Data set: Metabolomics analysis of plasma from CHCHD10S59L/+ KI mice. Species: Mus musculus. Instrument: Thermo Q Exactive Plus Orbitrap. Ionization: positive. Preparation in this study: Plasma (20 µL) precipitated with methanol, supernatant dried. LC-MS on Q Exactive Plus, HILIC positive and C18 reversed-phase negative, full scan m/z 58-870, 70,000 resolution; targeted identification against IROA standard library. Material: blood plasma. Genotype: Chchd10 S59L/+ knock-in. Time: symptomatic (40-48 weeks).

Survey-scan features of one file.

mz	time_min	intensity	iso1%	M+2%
632.394	8.74	4.4e5	34	-
127.051	8.76	4.8e5	-	-
285.181	8.76	3.9e5	20	-
634.373	8.77	3.5e5	-	-
552.367	8.77	9.0e5	29	6
524.336	8.77	4.6e5	30	-
98.985	8.79	3.4e5	-	-
311.161	8.80	2.8e5	19	-
184.074	8.81	1.4e6	7	-
725.559	8.81	1.0e6	45	10
741.533	8.81	6.9e5	48	15
608.466	8.81	2.8e5	33	-
125.000	8.81	3.2e5	-	-
610.373	8.82	6.0e5	29	-
118.062	8.83	1.8e6	4	-
723.543	8.83	6.9e5	39	-
739.518	8.83	3.9e5	67	-
666.472	8.83	1.4e6	37	10
494.325	8.83	6.4e5	29	-
680.451	8.83	3.6e5	-	-
720.446	8.83	3.6e5	35	-
202.119	8.83	3.5e5	15	-
660.365	8.84	4.0e5	32	13
215.114	8.84	3.7e5	-	-
644.392	8.85	5.5e5	34	-
608.394	8.86	1.1e6	33	8
664.421	8.86	4.3e5	43	-
321.063	8.86	4.1e5	13	-
831.589	8.86	3.0e5	45	-
86.061	8.88	4.9e5	-	-
61.041	8.88	4.9e5	-	-
628.360	8.88	2.9e5	35	-
636.389	8.89	1.3e6	37	9
299.172	8.89	3.8e5	-	-
624.388	8.89	3.8e5	45	-
116.038	8.89	3.5e5	-	-
204.098	8.90	6.0e5	9	-
650.440	8.90	3.6e5	45	-
117.068	8.92	7.0e5	-	-
399.110	8.92	3.0e5	18	-
664.455	8.93	3.0e5	44	-
675.546	8.93	1.2e6	33	8
61.041	8.93	5.2e5	-	-
658.410	8.93	4.5e5	-	-
548.336	8.93	3.2e5	25	-
650.405	8.93	2.1e6	35	10
680.416	8.93	4.3e5	45	-
622.374	8.93	3.0e5	50	-
706.431	8.95	3.8e5	-	-
666.435	8.95	2.6e5	-	-
302.208	8.97	5.1e5	19	-
524.336	8.97	6.8e5	31	-
580.435	8.97	2.9e5	-	-
186.113	8.97	9.5e5	11	-
60.045	8.98	9.5e5	-	-
607.391	8.98	5.6e5	-	-
88.040	8.99	5.4e5	-	-
203.140	8.99	3.1e5	-	-
609.402	9.00	7.6e5	-	-
666.400	9.01	2.9e5	50	-
280.140	9.01	2.8e5	-	-
114.092	9.01	4.7e5	-	-
692.416	9.02	6.9e5	43	-
261.145	9.02	5.7e5	15	-
61.041	9.02	5.2e5	-	-
173.092	9.03	7.3e5	-	-
155.082	9.03	3.6e5	-	-
606.414	9.03	3.1e5	-	-
344.219	9.04	7.1e5	18	-
664.420	9.04	4.2e5	47	-
803.557	9.05	9.7e5	48	14
618.378	9.05	3.4e5	41	-
648.389	9.06	3.0e5	30	-
216.073	9.07	3.9e5	-	-
157.097	9.09	1.6e6	9	-
86.061	9.11	8.7e5	-	-
622.409	9.12	5.5e5	35	8
608.466	9.13	2.1e6	34	8
622.373	9.13	9.1e5	33	-
190.083	9.15	1.2e6	8	-
552.404	9.17	1.1e6	33	6
580.398	9.18	3.5e5	37	-
703.541	9.18	3.3e5	42	-
453.345	9.18	2.6e5	26	-
112.076	9.20	5.3e5	-	-
295.130	9.21	4.7e5	17	-
290.160	9.21	3.7e5	16	-
88.076	9.22	1.8e6	-	-
594.451	9.22	4.0e5	36	-
72.082	9.23	2.1e6	5	-
606.451	9.24	1.0e6	39	-
148.133	9.24	9.7e5	8	-
581.366	9.24	3.8e5	-	-
551.392	9.24	4.8e5	24	-
550.388	9.25	1.6e6	-	-
580.362	9.25	1.2e6	-	-
511.176	9.25	3.6e5	-	-
508.377	9.26	4.2e5	34	-
539.391	9.26	4.3e5	17	-
144.102	9.28	2.0e6	8	-
538.388	9.28	1.3e6	-	-
504.835	9.28	3.0e5	-	-
527.851	9.28	4.3e5	-	-
580.435	9.30	2.0e6	32	8
570.357	9.31	3.1e5	34	-
130.050	9.31	9.9e5	6	-
102.056	9.31	4.8e5	-	-
344.230	9.32	5.8e5	-	-
84.045	9.32	5.6e5	-	-
624.425	9.32	5.1e5	32	-
434.303	9.33	1.2e6	29	4
548.373	9.34	6.8e5	33	6
166.087	9.34	6.3e5	-	-
566.323	9.34	3.2e5	-	-
168.066	9.36	4.1e5	14	-
506.362	9.37	6.0e5	23	-
602.350	9.37	3.3e5	37	-
98.985	9.37	6.0e5	-	-
632.394	9.37	3.8e5	40	-
76.040	9.38	5.7e5	-	-
125.000	9.38	5.0e5	-	-
578.419	9.39	1.6e6	29	-
566.419	9.39	4.1e5	36	-
158.154	9.39	3.5e5	-	-
608.394	9.40	1.0e6	33	7
666.400	9.40	5.4e5	-	-
652.384	9.41	7.9e5	40	9
618.378	9.42	5.7e5	-	-
83.061	9.42	1.0e6	-	-
86.061	9.43	4.9e5	-	-
152.071	9.43	3.8e5	10	-
542.325	9.44	1.1e6	31	-
560.313	9.44	1.1e6	32	6
638.276	9.45	8.6e5	35	9
86.061	9.45	5.5e5	-	-
151.116	9.46	4.3e5	-	-
112.076	9.46	5.6e5	-	-
145.050	9.47	9.5e5	-	-
102.092	9.47	4.9e5	-	-
58.066	9.47	4.6e5	-	-
480.346	9.48	2.1e6	27	-
85.029	9.48	1.9e6	-	-
247.129	9.48	2.7e5	-	-
86.061	9.48	5.8e5	-	-
596.394	9.48	3.2e5	-	-
508.829	9.48	2.9e5	-	-
114.092	9.49	5.4e5	-	-
720.447	9.49	5.0e5	42	-
83.061	9.50	1.1e6	-	-
570.357	9.50	8.9e5	28	-
61.041	9.50	6.3e5	-	-
70.066	9.50	6.1e5	-	-
136.112	9.50	3.5e5	-	-
130.159	9.50	2.9e5	-	-
88.076	9.51	1.6e6	-	-
102.092	9.51	6.1e5	-	-
59.074	9.51	5.3e5	-	-
131.090	9.51	4.8e5	-	-
122.097	9.51	1.6e6	-	-
144.102	9.51	1.3e6	-	-
58.066	9.51	1.1e6	-	-
74.097	9.51	9.8e5	-	-
308.092	9.51	4.2e5	-	-
150.128	9.51	3.6e5	-	-
282.101	9.51	3.2e5	-	-
407.240	9.51	3.7e5	-	-
60.045	9.52	4.2e5	-	-
100.112	9.52	3.4e5	-	-
195.123	9.52	2.7e5	-	-
88.076	9.52	1.6e6	-	-
490.818	9.52	5.5e5	-	-
87.056	9.52	4.7e5	-	-
133.061	9.53	2.0e6	-	-
558.297	9.53	2.0e6	34	7
572.372	9.53	9.9e5	38	-
203.114	9.53	6.7e5	-	-
502.330	9.53	3.0e5	-	-
542.323	9.54	2.1e6	35	-
652.384	9.54	2.8e5	38	-
176.129	9.54	4.1e5	-	-
102.092	9.54	4.1e5	-	-
508.341	9.55	6.5e5	32	-
497.160	9.55	6.5e5	-	-
432.124	9.55	7.7e5	-	-
104.108	9.56	1.7e6	-	-
431.131	9.56	5.4e5	-	-
606.297	9.57	9.6e5	31	-
161.092	9.58	2.6e5	-	-
590.323	9.58	1.3e6	34	12
74.097	9.58	6.5e5	-	-
596.263	9.58	2.8e5	-	-
566.456	9.59	3.9e5	36	-
496.053	9.59	3.4e5	-	-
98.985	9.59	9.0e5	-	-
158.154	9.59	4.0e5	-	-
478.330	9.59	7.7e5	29	-
595.258	9.59	5.9e5	-	-
125.000	9.60	1.2e6	-	-
83.061	9.60	1.2e6	-	-
699.412	9.61	1.8e6	43	-
